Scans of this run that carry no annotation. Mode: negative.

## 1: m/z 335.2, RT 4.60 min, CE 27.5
	100.9 2
	153.2 2
	187.2 6
	219.3 2
	234.4 3
	257.3 5
	272.2 5
	273.1 7
	275.1 26
	290.4 13
	291.4 2
	292.2 3
	294.9 100
	295.9 2
	299.1 5
	307.2 4
	316.4 11
	317.3 15
	318.3 3

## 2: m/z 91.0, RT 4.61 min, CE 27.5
	59.1 3
	71.0 6
	75.0 1
	89.0 3
	90.9 100

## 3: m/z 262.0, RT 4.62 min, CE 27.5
	80.0 19
	137.0 3
	181.0 100
	181.9 6
	187.2 3
	205.1 5
	217.2 3

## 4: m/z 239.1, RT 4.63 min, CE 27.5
	83.0 3
	111.0 3
	112.9 3
	128.9 71
	137.1 2
	155.0 3
	177.1 4
	195.1 16
	196.2 3
	221.1 100
	222.0 6
	223.1 8

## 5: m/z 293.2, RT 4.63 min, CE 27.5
	221.1 35
	236.0 100

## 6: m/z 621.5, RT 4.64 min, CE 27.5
	233.1 2
	415.3 2
	535.5 100
	536.5 30
	559.5 65
	560.6 18
	576.2 3
	577.4 3
	603.4 62
	604.5 22

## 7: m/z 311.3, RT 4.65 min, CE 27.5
	249.3 100
	250.3 17
	293.2 45
	294.2 7

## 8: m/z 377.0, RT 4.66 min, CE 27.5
	293.2 4
	302.2 4
	315.1 100
	358.8 10

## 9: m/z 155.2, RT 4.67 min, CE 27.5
	70.9 1
	111.1 4
	113.1 1
	124.0 1
	125.1 1
	127.0 7
	127.9 1
	136.0 1
	137.1 3
	146.2 3
	155.2 100

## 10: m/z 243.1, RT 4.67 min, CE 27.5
	125.1 100
	169.0 13

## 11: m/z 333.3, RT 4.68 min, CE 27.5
	203.2 5
	205.1 10
	217.1 4
	219.2 2
	259.2 4
	283.2 7
	285.2 53
	286.3 11
	287.2 100
	288.3 19
	314.3 5
	315.3 6

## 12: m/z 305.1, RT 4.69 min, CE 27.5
	249.1 4
	250.1 4
	251.2 4
	261.1 5
	263.1 4
	277.1 100
	278.2 20
	305.2 2

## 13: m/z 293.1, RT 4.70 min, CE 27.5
	193.1 39
	220.6 2
	221.3 35
	236.2 100
	249.2 33

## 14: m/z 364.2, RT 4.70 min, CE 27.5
	246.1 100
	247.2 9
	264.2 3
	290.2 13
	320.2 93
	321.2 8

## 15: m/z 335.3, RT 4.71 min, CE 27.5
	271.2 5
	273.2 100
	274.3 20
	291.3 21
	292.4 5
	294.9 11
	299.4 5
	317.2 68
	318.3 15

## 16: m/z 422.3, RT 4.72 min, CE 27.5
	124.0 43
	151.0 7
	203.1 19
	204.1 2
	216.1 4
	229.0 3
	231.1 3
	232.1 22
	233.1 2
	256.1 42
	257.2 8
	314.3 5
	315.4 3
	316.1 100
	317.2 14
	377.1 7
	378.2 10
	379.1 3
	392.3 3
	404.2 4
	405.3 4
	406.3 3

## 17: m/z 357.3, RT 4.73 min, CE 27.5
	295.0 5
	297.1 5
	312.5 5
	313.4 18
	314.2 100
	315.3 13
	339.2 22
	340.4 4

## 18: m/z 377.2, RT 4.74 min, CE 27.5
	297.2 100
	298.4 17
	302.4 3
	315.0 12
	333.0 5
	334.3 4
	359.2 5
	360.3 3

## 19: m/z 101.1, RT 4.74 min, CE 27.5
	57.0 13
	101.0 100

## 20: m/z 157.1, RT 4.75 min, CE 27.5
	71.0 1
	98.9 1
	110.9 1
	111.9 1
	113.1 5
	114.0 1
	127.0 1
	129.0 1
	138.9 6
	142.2 1
	157.0 100

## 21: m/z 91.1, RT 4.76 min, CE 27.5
	59.0 4
	70.9 5
	89.0 3
	90.9 100

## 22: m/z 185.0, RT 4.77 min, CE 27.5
	57.1 3
	68.8 8
	87.1 5
	89.0 27
	89.9 7
	96.9 5
	108.0 3
	112.1 4
	114.9 10
	123.0 5
	124.2 2
	126.2 3
	139.0 5
	140.1 7
	141.0 100
	141.9 3
	153.0 7
	154.7 8
	157.0 11
	166.3 34
	167.1 78
	185.0 50

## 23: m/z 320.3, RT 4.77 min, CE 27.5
	276.2 100
	277.2 14

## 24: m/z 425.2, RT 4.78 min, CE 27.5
	381.1 100
	382.2 24

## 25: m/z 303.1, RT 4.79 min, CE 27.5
	211.2 3
	228.2 3
	231.2 100
	259.2 13

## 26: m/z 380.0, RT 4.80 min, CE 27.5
	347.9 100

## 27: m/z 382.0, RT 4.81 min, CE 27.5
	348.9 35
	350.0 100

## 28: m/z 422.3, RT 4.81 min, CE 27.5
	123.9 24
	150.9 3
	203.1 7
	232.1 14
	256.1 24
	257.0 5
	316.1 100
	317.1 16
	378.2 2
	406.3 3

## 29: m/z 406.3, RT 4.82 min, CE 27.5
	288.2 40
	306.2 4
	332.1 25
	362.3 100
	363.3 4

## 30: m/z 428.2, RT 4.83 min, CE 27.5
	265.2 19
	266.2 2
	327.2 6
	328.3 2
	354.1 100
	383.2 3
	384.3 17
	385.2 11
	409.1 6
	410.1 3
	411.2 2

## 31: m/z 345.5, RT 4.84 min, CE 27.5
	280.4 58
	281.4 100
	282.5 58
	283.5 8
	301.4 2
	313.2 4
	324.4 16
	325.5 31
	326.5 20
	327.4 4

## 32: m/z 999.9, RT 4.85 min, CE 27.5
	980.6 26
	982.5 2
	985.4 100

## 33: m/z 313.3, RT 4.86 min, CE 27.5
	251.2 100
	252.2 16
	295.2 49
	296.3 8

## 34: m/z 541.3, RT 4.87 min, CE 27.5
	313.5 2
	335.1 2
	379.3 100
	380.3 22
	421.3 3
	451.3 4
	484.1 2
	495.8 4
	497.3 13
	498.3 2
	508.1 6
	509.1 6
	513.9 4
	522.7 3
	523.3 3

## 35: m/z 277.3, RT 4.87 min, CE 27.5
	205.1 53
	206.1 5
	221.0 8
	232.2 2
	233.2 100
	234.2 17
	259.2 2

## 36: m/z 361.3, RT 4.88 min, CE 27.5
	299.2 100
	300.2 19
	317.2 24
	318.3 5
	325.3 3
	343.2 44
	344.2 9

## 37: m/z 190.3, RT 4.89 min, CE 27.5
	189.3 9
	190.2 100

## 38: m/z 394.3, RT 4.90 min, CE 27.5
	128.0 30
	265.2 53
	266.2 4
	350.3 20
	376.2 100
	377.2 9

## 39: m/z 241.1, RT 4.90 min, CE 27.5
	83.0 3
	111.0 7
	129.1 100
	195.1 5
	197.3 5
	221.2 3
	223.2 77

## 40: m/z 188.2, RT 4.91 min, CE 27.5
	83.1 1
	125.1 1
	126.1 1
	129.9 1
	143.2 1
	144.9 1
	158.9 1
	168.1 1
	169.2 4
	170.2 1
	188.5 100

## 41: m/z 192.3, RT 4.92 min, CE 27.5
	171.1 3
	192.2 100

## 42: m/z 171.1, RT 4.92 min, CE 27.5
	126.0 1
	127.1 2
	153.1 2
	171.0 100

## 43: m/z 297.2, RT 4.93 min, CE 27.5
	97.0 4
	151.1 100
	179.1 4
	195.1 2
	225.1 39
	241.2 3
	253.0 3
	269.3 2

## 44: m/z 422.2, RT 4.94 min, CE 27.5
	124.0 50
	125.0 2
	151.1 5
	203.0 23
	229.0 5
	231.0 3
	232.0 26
	233.0 2
	256.1 30
	257.1 3
	314.3 6
	316.1 100
	317.1 10
	377.2 3
	378.2 3
	390.1 5
	392.3 5
	403.3 3
	404.2 3
	405.1 3
	406.1 4
	407.2 2

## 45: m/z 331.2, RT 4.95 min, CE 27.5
	273.1 7
	313.2 100
	314.2 23
	331.3 5

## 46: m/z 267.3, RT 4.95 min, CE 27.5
	121.1 4
	122.1 4
	125.0 3
	155.1 3
	157.0 28
	167.2 13
	169.1 8
	179.1 76
	180.1 20
	181.1 21
	182.0 3
	195.1 8
	197.1 3
	204.9 7
	209.2 4
	221.3 4
	223.1 100
	224.2 19
	237.1 7
	248.5 17
	249.3 82
	250.2 12

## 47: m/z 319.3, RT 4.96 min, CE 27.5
	137.1 3
	169.0 2
	257.2 10
	259.4 3
	274.2 2
	275.2 13
	276.2 5
	285.2 3
	301.2 100
	302.2 19

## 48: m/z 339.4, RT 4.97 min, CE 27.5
	171.2 2
	183.0 4
	221.1 4
	237.2 2
	265.1 33
	266.3 4
	277.2 100
	278.3 21
	295.0 5
	320.1 2
	321.2 35
	322.4 8

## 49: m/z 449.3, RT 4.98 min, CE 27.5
	243.0 21
	244.0 2
	285.2 8
	355.2 5
	385.2 100
	386.2 27
	404.3 7
	405.2 4
	430.5 3
	431.3 8
	432.1 3

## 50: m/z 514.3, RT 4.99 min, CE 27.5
	335.4 1
	351.2 1
	353.4 7
	354.3 3
	369.1 2
	370.4 2
	371.4 4
	387.3 1
	388.6 1
	412.4 3
	413.4 1
	414.4 1
	430.4 2
	432.4 1
	433.5 1
	451.4 1
	470.3 2
	495.5 1
	496.3 7
	497.4 3
	512.4 2
	514.3 100

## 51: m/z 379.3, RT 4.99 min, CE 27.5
	119.0 20
	142.9 55
	144.1 8
	233.0 15
	236.2 82
	237.2 36
	265.1 92
	309.1 32
	314.4 100
	315.9 38
	322.3 67
	333.7 8
	334.5 60
	335.4 16
	346.2 94
	351.3 19
	360.3 12
	361.4 67
	363.2 11

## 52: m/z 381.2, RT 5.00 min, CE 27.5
	153.7 8
	155.0 27
	199.4 23
	210.0 14
	211.0 13
	218.1 43
	236.2 11
	263.1 17
	267.3 14
	274.3 16
	289.4 27
	308.2 39
	312.2 9
	319.3 14
	324.5 22
	335.2 9
	336.2 17
	337.3 48
	347.9 100
	350.5 36
	362.5 13
	363.4 12

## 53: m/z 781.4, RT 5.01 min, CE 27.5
	379.2 100

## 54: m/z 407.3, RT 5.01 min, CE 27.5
	251.3 6
	289.3 13
	290.3 2
	325.2 7
	327.3 12
	328.4 3
	341.3 3
	343.2 76
	344.2 16
	345.3 100
	346.3 21
	353.2 18
	354.3 4
	363.2 5
	371.2 13
	372.3 3
	389.4 6

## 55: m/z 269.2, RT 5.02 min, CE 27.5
	169.0 34
	171.2 6
	195.2 5
	197.1 10
	223.2 18
	224.2 5
	225.3 2
	233.3 3
	249.1 6
	251.1 100
	252.1 11

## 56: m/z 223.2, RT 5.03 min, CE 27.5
	96.1 16
	98.1 4
	124.0 10
	141.1 100
	195.0 6
	205.1 6
	223.1 3

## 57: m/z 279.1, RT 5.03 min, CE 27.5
	233.2 86
	234.1 4
	235.1 3
	261.0 100
	262.0 3

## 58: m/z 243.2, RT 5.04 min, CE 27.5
	85.0 3
	141.2 13
	157.1 2
	197.1 100
	198.2 5
	199.2 4
	207.1 7
	223.1 8
	224.6 4
	225.3 9

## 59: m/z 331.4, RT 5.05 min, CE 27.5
	313.3 100
	314.3 25
	331.3 5

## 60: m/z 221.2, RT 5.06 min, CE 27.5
	123.1 4
	177.1 100
	203.2 8

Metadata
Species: Rattus norvegicus
MS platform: Thermo Q Exactive Orbitrap
Study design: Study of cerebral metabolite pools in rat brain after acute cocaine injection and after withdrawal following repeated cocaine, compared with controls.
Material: brain tissue
Method: negative mode, reversed phase C18-PFP
Sample: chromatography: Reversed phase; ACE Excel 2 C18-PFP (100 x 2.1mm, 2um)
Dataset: Cocaine administration and withdrawal
